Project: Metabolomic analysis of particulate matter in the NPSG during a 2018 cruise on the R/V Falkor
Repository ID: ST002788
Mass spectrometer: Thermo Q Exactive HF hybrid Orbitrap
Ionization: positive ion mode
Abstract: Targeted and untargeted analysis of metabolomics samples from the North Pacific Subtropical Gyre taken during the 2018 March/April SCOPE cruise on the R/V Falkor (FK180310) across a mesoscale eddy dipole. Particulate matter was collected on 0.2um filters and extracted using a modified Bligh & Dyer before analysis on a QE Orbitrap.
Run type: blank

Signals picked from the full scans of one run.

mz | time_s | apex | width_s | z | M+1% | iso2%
227.164 | 108 | 5.8e4 | 20 | - | - | -
404.228 | 108 | 4.4e4 | 17 | - | - | -
179.143 | 108 | 9.2e4 | 89 | - | - | -
163.112 | 108 | 9.1e4 | 450 | - | - | -
165.127 | 108 | 8.2e4 | 382 | - | - | -
192.138 | 108 | 6.1e4 | 39 | - | - | -
220.154 | 108 | 5.2e4 | 53 | - | - | -
226.107 | 108 | 5.0e4 | 12 | - | - | -
85.029 | 108 | 4.3e4 | 39 | - | - | -
99.092 | 109 | 1.5e5 | 6 | - | - | -
193.144 | 109 | 9.8e4 | 7 | - | - | -
100.040 | 109 | 6.0e4 | 14 | - | - | -
203.128 | 110 | 6.8e4 | 14 | - | - | -
135.102 | 111 | 2.7e5 | 6 | - | - | -
207.059 | 111 | 1.8e5 | 7 | - | - | -
191.107 | 111 | 7.5e4 | 59 | - | - | -
89.108 | 111 | 4.1e4 | 8 | - | - | -
154.123 | 112 | 6.4e4 | 129 | - | - | -
327.201 | 113 | 1.6e5 | 7 | - | - | -
251.127 | 113 | 8.3e4 | 392 | - | - | -
142.097 | 113 | 5.8e4 | 4 | - | - | -
273.170 | 113 | 4.5e4 | 20 | - | - | -
229.143 | 114 | 1.7e5 | 426 | - | - | -
116.118 | 114 | 1.0e5 | 98 | - | - | -
357.254 | 114 | 8.0e4 | 20 | - | - | -
223.169 | 114 | 4.9e4 | 34 | - | - | -
149.096 | 115 | 1.3e5 | 402 | - | - | -
232.191 | 115 | 5.9e4 | 119 | - | - | -
434.238 | 115 | 5.3e4 | 13 | - | - | -
182.031 | 115 | 4.2e4 | 8 | - | - | -
152.107 | 116 | 9.1e4 | 76 | - | - | -
172.105 | 116 | 7.8e4 | 17 | - | - | -
85.077 | 117 | 1.8e5 | 6 | - | - | -
143.107 | 117 | 1.6e5 | 19 | - | - | -
103.087 | 117 | 1.0e5 | 12 | - | - | -
178.123 | 117 | 6.9e4 | 346 | - | - | -
281.174 | 117 | 5.5e4 | 33 | - | - | -
138.066 | 117 | 4.8e4 | 11 | - | - | -
330.191 | 117 | 4.2e4 | 9 | - | - | -
123.092 | 118 | 1.3e5 | 135 | - | - | -
268.154 | 118 | 5.5e4 | 13 | - | - | -
124.112 | 118 | 5.4e4 | 10 | - | - | -
272.149 | 118 | 5.2e4 | 15 | - | - | -
228.159 | 118 | 5.0e4 | 12 | - | - | -
329.196 | 118 | 4.9e4 | 17 | - | - | -
158.118 | 118 | 4.7e4 | 9 | - | - | -
260.186 | 119 | 5.2e4 | 30 | - | - | -
85.065 | 119 | 8.3e4 | 406 | - | - | -
259.154 | 119 | 5.8e4 | 36 | - | - | -
198.185 | 119 | 5.2e4 | 6 | - | - | -
438.270 | 119 | 5.2e4 | 31 | - | - | -
125.090 | 119 | 5.0e4 | 17 | - | - | -
149.931 | 120 | 2.9e5 | 7 | - | - | -
358.885 | 120 | 8.3e4 | 4 | - | - | -
220.154 | 120 | 5.1e4 | 8 | - | - | -
185.117 | 121 | 2.0e5 | 126 | - | - | -
106.905 | 121 | 1.5e5 | 6 | - | - | -
108.905 | 121 | 1.4e5 | 6 | - | - | -
230.139 | 121 | 1.0e5 | 416 | - | - | -
341.196 | 121 | 8.9e4 | 131 | - | - | -
356.885 | 121 | 7.9e4 | 5 | - | - | -
340.259 | 121 | 7.4e4 | 12 | - | - | -
279.889 | 121 | 6.4e4 | 4 | - | - | -
331.175 | 121 | 5.6e4 | 111 | - | - | -
150.102 | 121 | 5.1e4 | 6 | - | - | -
90.055 | 121 | 4.7e4 | 11 | - | - | -
193.122 | 122 | 2.0e5 | 468 | - | - | -
453.343 | 122 | 1.0e5 | 8 | - | - | -
225.148 | 122 | 9.0e4 | 127 | - | - | -
183.113 | 122 | 5.4e4 | 118 | - | - | -
138.100 | 122 | 5.2e4 | 40 | - | - | -
114.559 | 122 | 4.5e4 | 10 | - | - | -
215.128 | 123 | 2.1e5 | 427 | - | - | -
269.138 | 123 | 1.2e5 | 427 | - | - | -
274.165 | 123 | 1.1e5 | 416 | - | - | -
152.128 | 123 | 8.1e4 | 5 | - | - | -
160.133 | 123 | 7.2e4 | 5 | - | - | -
221.117 | 123 | 7.1e4 | 332 | - | - | -
196.133 | 123 | 6.4e4 | 243 | - | - | -
135.066 | 123 | 4.9e4 | 9 | - | - | -
274.201 | 123 | 3.9e4 | 7 | - | - | -
385.110 | 124 | 1.9e5 | 8 | - | - | -
257.138 | 124 | 1.4e5 | 136 | - | - | -
168.110 | 125 | 5.9e4 | 7 | - | - | -
212.149 | 126 | 1.6e5 | 5 | - | - | -
212.164 | 127 | 1.0e5 | 5 | - | - | -
129.066 | 127 | 5.3e4 | 12 | - | - | -
302.196 | 128 | 1.9e5 | 8 | - | - | -
250.128 | 128 | 1.2e5 | 136 | - | - | -
230.175 | 128 | 8.9e4 | 7 | - | - | -
71.050 | 128 | 5.3e4 | 209 | - | - | -
179.107 | 129 | 2.7e5 | 464 | - | - | -
210.160 | 129 | 2.4e5 | 6 | - | - | -
234.134 | 129 | 2.3e5 | 131 | - | - | -
147.080 | 129 | 2.0e5 | 30 | - | - | -
213.148 | 129 | 1.6e5 | 126 | - | - | -
260.149 | 129 | 1.4e5 | 430 | - | - | -
173.117 | 129 | 1.0e5 | 13 | - | - | -
172.097 | 129 | 1.0e5 | 54 | - | - | -
313.164 | 129 | 7.4e4 | 422 | - | - | -
207.138 | 129 | 7.3e4 | 207 | - | - | -
126.091 | 129 | 6.3e4 | 97 | - | - | -
225.123 | 129 | 6.2e4 | 142 | - | - | -
286.165 | 129 | 5.7e4 | 72 | - | - | -
283.115 | 129 | 5.5e4 | 9 | - | - | -
300.181 | 129 | 5.2e4 | 40 | - | - | -
358.260 | 130 | 3.0e5 | 4 | - | - | -
278.160 | 130 | 2.8e5 | 500 | - | - | -
125.060 | 130 | 2.8e5 | 466 | - | - | -
125.096 | 130 | 2.8e5 | 495 | - | - | -
308.170 | 130 | 2.7e5 | 7 | - | - | -
199.097 | 130 | 2.7e5 | 117 | - | - | -
243.123 | 130 | 2.4e5 | 108 | - | - | -
290.160 | 130 | 2.3e5 | 504 | - | - | -
322.186 | 130 | 2.2e5 | 420 | - | - | -
111.044 | 130 | 2.2e5 | 428 | - | - | -
157.086 | 130 | 2.1e5 | 447 | - | - | -
105.070 | 130 | 2.1e5 | 135 | - | - | -
93.070 | 130 | 2.0e5 | 242 | - | - | -
153.055 | 130 | 1.8e5 | 147 | - | - | -
225.112 | 130 | 1.8e5 | 414 | - | - | -
276.144 | 130 | 1.8e5 | 464 | - | - | -
213.112 | 130 | 1.7e5 | 419 | - | - | -
187.144 | 130 | 1.7e5 | 5 | - | - | -
195.102 | 130 | 1.6e5 | 407 | - | - | -
198.149 | 130 | 1.5e5 | 5 | - | - | -
352.196 | 130 | 1.4e5 | 125 | - | - | -
180.102 | 130 | 1.4e5 | 43 | - | - | -
261.133 | 130 | 1.3e5 | 7 | - | - | -
198.112 | 130 | 1.3e5 | 8 | - | - | -
283.154 | 130 | 1.3e5 | 408 | - | - | -
273.133 | 130 | 1.2e5 | 36 | - | - | -
284.149 | 130 | 1.1e5 | 6 | - | - | -
199.133 | 130 | 1.1e5 | 43 | - | - | -
168.102 | 130 | 1.1e5 | 141 | - | - | -
229.107 | 130 | 1.1e5 | 10 | - | - | -
156.102 | 130 | 1.1e5 | 403 | - | - | -
340.196 | 130 | 1.0e5 | 5 | - | - | -
210.112 | 130 | 1.0e5 | 10 | - | - | -
306.155 | 130 | 9.9e4 | 17 | - | - | -
246.134 | 130 | 9.5e4 | 26 | - | - | -
242.139 | 130 | 9.4e4 | 12 | - | - | -
147.117 | 130 | 9.4e4 | 387 | - | - | -
282.170 | 130 | 9.4e4 | 27 | - | - | -
258.134 | 130 | 8.9e4 | 508 | - | - | -
259.118 | 130 | 8.7e4 | 23 | - | - | -
294.154 | 130 | 8.4e4 | 54 | - | - | -
216.123 | 130 | 8.4e4 | 40 | - | - | -
350.181 | 130 | 8.4e4 | 127 | - | - | -
142.123 | 130 | 7.8e4 | 30 | - | - | -
285.132 | 130 | 7.5e4 | 306 | - | - | -
275.149 | 130 | 7.2e4 | 255 | - | - | -
316.175 | 130 | 7.1e4 | 399 | - | - | -
271.116 | 130 | 6.9e4 | 426 | - | - | -
236.149 | 130 | 6.8e4 | 38 | - | - | -
228.159 | 130 | 6.8e4 | 29 | - | - | -
316.285 | 130 | 6.6e4 | 4 | - | - | -
390.248 | 130 | 6.3e4 | 125 | - | - | -
335.189 | 130 | 6.3e4 | 22 | - | - | -
214.144 | 130 | 6.3e4 | 231 | - | - | -
107.049 | 130 | 6.3e4 | 348 | - | - | -
281.138 | 130 | 6.1e4 | 23 | - | - | -
300.191 | 130 | 6.0e4 | 8 | - | - | -
159.113 | 130 | 5.8e4 | 4 | - | - | -
338.181 | 130 | 5.2e4 | 26 | - | - | -
128.107 | 130 | 5.2e4 | 39 | - | - | -
289.164 | 130 | 4.9e4 | 20 | - | - | -
240.123 | 130 | 4.5e4 | 13 | - | - | -
124.076 | 131 | 2.8e5 | 167 | - | - | -
155.070 | 131 | 2.7e5 | 130 | - | - | -
181.086 | 131 | 2.4e5 | 108 | - | - | -
247.166 | 131 | 2.0e5 | 6 | - | - | -
264.144 | 131 | 1.9e5 | 15 | - | - | -
187.096 | 131 | 1.7e5 | 54 | - | - | -
167.070 | 131 | 1.7e5 | 426 | - | - | -
209.117 | 131 | 1.5e5 | 438 | - | - | -
165.114 | 131 | 1.4e5 | 134 | - | - | -
212.128 | 131 | 1.4e5 | 87 | - | - | -
151.075 | 131 | 1.3e5 | 398 | - | - | -
245.138 | 131 | 1.2e5 | 31 | - | - | -
136.087 | 131 | 1.2e5 | 11 | - | - | -
232.118 | 131 | 1.1e5 | 20 | - | - | -
227.091 | 131 | 1.1e5 | 7 | - | - | -
153.077 | 131 | 9.9e4 | 12 | - | - | -
220.118 | 131 | 9.7e4 | 59 | - | - | -
203.092 | 131 | 9.5e4 | 13 | - | - | -
231.123 | 131 | 9.3e4 | 170 | - | - | -
163.098 | 131 | 9.3e4 | 25 | - | - | -
98.060 | 131 | 8.7e4 | 528 | - | - | -
139.086 | 131 | 8.6e4 | 137 | - | - | -
315.300 | 131 | 8.5e4 | 24 | - | - | -
202.108 | 131 | 8.3e4 | 73 | - | - | -
207.102 | 131 | 8.3e4 | 46 | - | - | -
226.107 | 131 | 8.1e4 | 18 | - | - | -
138.066 | 131 | 8.1e4 | 18 | - | - | -
218.103 | 131 | 7.6e4 | 31 | - | - | -
214.107 | 131 | 7.3e4 | 31 | - | - | -
197.081 | 131 | 7.1e4 | 7 | - | - | -
135.067 | 131 | 7.1e4 | 307 | - | - | -
141.054 | 131 | 7.0e4 | 129 | - | - | -
244.118 | 131 | 6.8e4 | 55 | - | - | -
148.087 | 131 | 6.6e4 | 129 | - | - | -
268.155 | 131 | 6.4e4 | 7 | - | - | -
262.129 | 131 | 6.4e4 | 10 | - | - | -
237.112 | 131 | 6.0e4 | 122 | - | - | -
137.071 | 131 | 6.0e4 | 15 | - | - | -
184.097 | 131 | 5.9e4 | 78 | - | - | -
299.185 | 131 | 5.8e4 | 15 | - | - | -
142.086 | 131 | 5.7e4 | 128 | - | - | -
189.113 | 131 | 5.7e4 | 98 | - | - | -
185.081 | 132 | 2.5e5 | 15 | - | - | -
130.086 | 132 | 2.1e5 | 500 | - | - | -
168.123 | 132 | 1.9e5 | 7 | - | - | -
110.060 | 132 | 1.6e5 | 420 | - | - | -
228.123 | 132 | 1.1e5 | 20 | - | - | -
89.060 | 132 | 6.4e4 | 9 | - | - | -
154.086 | 133 | 1.1e5 | 497 | - | - | -
171.065 | 134 | 2.2e5 | 58 | - | - | -
73.077 | 134 | 1.7e5 | 7 | - | - | -
128.082 | 134 | 1.2e5 | 18 | - | - | -
100.040 | 134 | 8.8e4 | 18 | - | - | -
103.087 | 134 | 8.7e4 | 85 | - | - | -
140.004 | 134 | 6.4e4 | 30 | - | - | -
265.143 | 134 | 5.5e4 | 43 | - | - | -
84.045 | 134 | 5.4e4 | 57 | - | - | -
105.066 | 134 | 5.1e4 | 18 | - | - | -
206.139 | 135 | 5.3e4 | 21 | - | - | -
161.132 | 135 | 5.3e4 | 6 | - | - | -
424.254 | 136 | 4.2e4 | 7 | - | - | -
83.086 | 137 | 5.1e4 | 12 | - | - | -
118.035 | 138 | 4.7e4 | 17 | - | - | -
115.095 | 139 | 6.5e4 | 7 | - | - | -
212.149 | 139 | 5.1e4 | 4 | - | - | -
295.190 | 139 | 4.4e4 | 14 | - | - | -
392.287 | 139 | 4.4e4 | 7 | - | - | -
354.051 | 140 | 1.1e5 | 413 | - | - | -
196.097 | 140 | 7.7e4 | 318 | - | - | -
155.982 | 140 | 6.3e4 | 28 | - | - | -
199.041 | 140 | 5.8e4 | 28 | - | - | -
187.144 | 140 | 5.4e4 | 4 | - | - | -
124.038 | 140 | 4.8e4 | 20 | - | - | -
340.197 | 140 | 4.5e4 | 5 | - | - | -
268.154 | 140 | 4.4e4 | 6 | - | - | -
62.982 | 140 | 4.1e4 | 10 | - | - | -
115.123 | 142 | 4.4e4 | 18 | - | - | -
239.021 | 143 | 6.8e4 | 29 | - | - | -
313.000 | 143 | 5.7e4 | 28 | - | - | -
117.070 | 143 | 5.1e4 | 17 | - | - | -
132.066 | 143 | 4.8e4 | 14 | - | - | -
164.107 | 144 | 7.9e4 | 72 | - | - | -
237.987 | 144 | 7.1e4 | 30 | - | - | -
101.026 | 144 | 5.7e4 | 32 | - | - | -
148.097 | 144 | 3.4e4 | 5 | - | - | -
142.054 | 144 | 5.4e4 | 25 | - | - | -
158.015 | 144 | 4.4e4 | 22 | - | - | -
106.065 | 145 | 6.8e4 | 50 | - | - | -
102.128 | 145 | 5.1e4 | 16 | - | - | -
360.238 | 145 | 4.3e4 | 6 | - | - | -
89.060 | 145 | 4.0e4 | 5 | - | - | -
95.061 | 146 | 1.6e5 | 59 | - | - | -
89.071 | 146 | 1.3e5 | 44 | - | - | -
112.062 | 146 | 8.4e4 | 10 | - | - | -
84.064 | 146 | 7.9e4 | 571 | - | - | -
96.056 | 146 | 7.7e4 | 22 | - | - | -
75.100 | 147 | 4.6e4 | 17 | - | - | -
172.181 | 149 | 4.6e4 | 22 | - | - | -
114.066 | 150 | 6.2e4 | 37 | - | - | -
82.066 | 151 | 5.4e4 | 66 | - | - | -
72.045 | 152 | 4.6e4 | 17 | - | - | -
228.232 | 152 | 4.0e4 | 18 | - | - | -
85.029 | 153 | 5.0e4 | 11 | - | - | -
396.037 | 153 | 4.3e4 | 25 | - | - | -
157.122 | 153 | 4.0e4 | 9 | - | - | -
123.055 | 154 | 9.9e4 | 29 | - | - | -
73.532 | 154 | 6.3e4 | 28 | - | - | -
268.154 | 154 | 4.6e4 | 7 | - | - | -
101.108 | 155 | 3.8e4 | 12 | - | - | -
270.133 | 155 | 3.8e4 | 8 | - | - | -
163.133 | 156 | 4.1e4 | 9 | - | - | -
97.040 | 158 | 1.5e5 | 27 | - | - | -
122.105 | 159 | 5.9e4 | 7 | - | - | -
137.132 | 159 | 5.0e4 | 52 | - | - | -
199.181 | 159 | 4.4e4 | 17 | - | - | -
220.154 | 159 | 4.1e4 | 15 | - | - | -
219.174 | 160 | 5.4e4 | 26 | - | - | -
329.196 | 160 | 4.7e4 | 8 | - | - | -
399.394 | 160 | 4.4e4 | 19 | - | - | -
96.045 | 161 | 8.1e4 | 52 | - | - | -
136.022 | 161 | 5.7e4 | 40 | - | - | -
135.097 | 161 | 5.4e4 | 28 | - | - | -
138.055 | 161 | 5.1e4 | 55 | - | - | -
137.107 | 161 | 4.0e4 | 12 | - | - | -
114.055 | 162 | 4.8e4 | 18 | - | - | -
404.227 | 162 | 4.4e4 | 17 | - | - | -
105.045 | 163 | 5.1e4 | 42 | - | - | -
167.154 | 163 | 5.0e4 | 31 | - | - | -
434.238 | 163 | 4.9e4 | 44 | - | - | -
140.107 | 163 | 4.6e4 | 24 | - | - | -
243.159 | 163 | 4.3e4 | 13 | - | - | -
314.185 | 164 | 1.0e5 | 26 | - | - | -
62.982 | 164 | 5.0e4 | 56 | - | - | -
110.105 | 164 | 4.2e4 | 14 | - | - | -
281.138 | 164 | 4.2e4 | 10 | - | - | -
167.118 | 164 | 3.8e4 | 7 | - | - | -
148.097 | 165 | 5.5e4 | 24 | - | - | -
83.086 | 165 | 4.7e4 | 36 | - | - | -
193.134 | 165 | 3.8e4 | 16 | - | - | -
131.075 | 166 | 1.9e5 | 20 | - | - | -
227.212 | 166 | 4.2e4 | 10 | - | - | -
253.108 | 166 | 1.3e5 | 21 | - | - | -
235.098 | 166 | 1.0e5 | 17 | - | - | -
273.170 | 166 | 4.7e4 | 67 | - | - | -
283.115 | 166 | 4.3e4 | 5 | - | - | -
85.029 | 166 | 3.9e4 | 8 | - | - | -
234.064 | 167 | 7.9e4 | 19 | - | - | -
335.189 | 167 | 5.9e4 | 34 | - | - | -
192.096 | 167 | 5.5e4 | 23 | - | - | -
378.249 | 167 | 5.2e4 | 52 | - | - | -
212.136 | 167 | 4.7e4 | 14 | - | - | -
221.153 | 168 | 4.7e4 | 27 | - | - | -
271.190 | 168 | 4.5e4 | 19 | - | - | -
300.180 | 168 | 4.0e4 | 11 | - | - | -
364.196 | 169 | 1.0e5 | 408 | - | - | -
316.212 | 169 | 4.6e4 | 31 | - | - | -
394.207 | 169 | 3.8e4 | 6 | - | - | -
132.066 | 169 | 3.7e4 | 5 | - | - | -
362.181 | 169 | 3.7e4 | 7 | - | - | -
192.102 | 170 | 5.8e4 | 229 | - | - | -
177.055 | 171 | 5.7e4 | 69 | - | - | -
140.004 | 171 | 4.2e4 | 9 | - | - | -
294.952 | 172 | 8.6e4 | 164 | - | - | -
317.159 | 172 | 6.0e4 | 40 | - | - | -
154.123 | 172 | 5.7e4 | 39 | - | - | -
448.254 | 172 | 5.0e4 | 10 | - | - | -
237.112 | 172 | 4.8e4 | 82 | - | - | -
127.064 | 172 | 4.6e4 | 11 | - | - | -
122.105 | 173 | 5.1e4 | 19 | - | - | -
404.228 | 173 | 4.9e4 | 5 | - | - | -
114.055 | 174 | 5.1e4 | 10 | - | - | -
110.105 | 174 | 4.5e4 | 8 | - | - | -
153.074 | 174 | 4.4e4 | 12 | - | - | -
205.122 | 176 | 4.0e4 | 12 | - | - | -
181.133 | 177 | 4.1e4 | 11 | - | - | -
193.086 | 177 | 4.0e4 | 17 | - | - | -
454.265 | 177 | 3.8e4 | 8 | - | - | -
142.054 | 177 | 3.6e4 | 5 | - | - | -
357.191 | 178 | 6.2e4 | 288 | - | - | -
325.164 | 178 | 4.7e4 | 11 | - | - | -
268.155 | 178 | 4.3e4 | 22 | - | - | -
240.123 | 178 | 4.1e4 | 8 | - | - | -
100.040 | 178 | 4.1e4 | 7 | - | - | -
309.169 | 178 | 3.8e4 | 17 | - | - | -
360.238 | 178 | 4.6e4 | 13 | - | - | -
102.128 | 178 | 4.2e4 | 8 | - | - | -
192.138 | 178 | 3.9e4 | 6 | - | - | -
243.159 | 178 | 3.8e4 | 7 | - | - | -
394.207 | 178 | 3.8e4 | 5 | - | - | -
128.071 | 180 | 1.4e5 | 41 | - | - | -
137.107 | 180 | 4.2e4 | 6 | - | - | -
97.102 | 180 | 3.9e4 | 12 | - | - | -
112.087 | 181 | 2.1e5 | 4 | - | - | -
153.102 | 181 | 1.0e5 | 32 | - | - | -
138.066 | 181 | 8.8e4 | 40 | - | - | -
163.098 | 181 | 7.8e4 | 69 | - | - | -
283.115 | 181 | 4.0e4 | 17 | - | - | -
381.231 | 182 | 4.6e4 | 19 | - | - | -
237.911 | 182 | 3.9e4 | 6 | - | - | -
355.934 | 183 | 2.9e5 | 334 | - | - | -
233.915 | 183 | 1.9e5 | 17 | - | - | -
235.913 | 183 | 1.6e5 | 19 | - | - | -
121.966 | 183 | 7.0e4 | 108 | - | - | -
103.956 | 184 | 1.0e5 | 64 | - | - | -
105.954 | 185 | 4.4e4 | 17 | - | - | -
466.265 | 185 | 4.2e4 | 13 | - | - | -
246.170 | 187 | 1.6e5 | 263 | - | - | -
252.109 | 187 | 5.2e4 | 17 | - | - | -
316.212 | 187 | 5.0e4 | 27 | - | - | -
448.254 | 187 | 4.3e4 | 8 | - | - | -
287.185 | 187 | 4.2e4 | 8 | - | - | -
157.122 | 188 | 4.9e4 | 11 | - | - | -
126.103 | 188 | 3.9e4 | 10 | - | - | -
288.144 | 189 | 4.8e4 | 11 | - | - | -
226.144 | 189 | 4.3e4 | 9 | - | - | -
189.113 | 191 | 5.4e4 | 34 | - | - | -
138.055 | 191 | 4.3e4 | 10 | - | - | -
337.205 | 192 | 5.0e4 | 56 | - | - | -
140.079 | 192 | 4.1e4 | 29 | - | - | -
313.143 | 193 | 4.8e4 | 16 | - | - | -
281.174 | 193 | 4.7e4 | 10 | - | - | -
101.079 | 193 | 4.6e4 | 50 | - | - | -
275.091 | 193 | 3.7e4 | 6 | - | - | -
279.158 | 194 | 5.6e4 | 51 | - | - | -
96.056 | 194 | 5.6e4 | 16 | - | - | -
73.532 | 194 | 5.5e4 | 23 | - | - | -
243.159 | 194 | 5.2e4 | 39 | - | - | -
235.132 | 194 | 4.7e4 | 11 | - | - | -
286.165 | 194 | 4.4e4 | 28 | - | - | -
140.107 | 194 | 4.2e4 | 8 | - | - | -
123.055 | 194 | 4.1e4 | 9 | - | - | -
198.149 | 195 | 5.3e4 | 62 | - | - | -
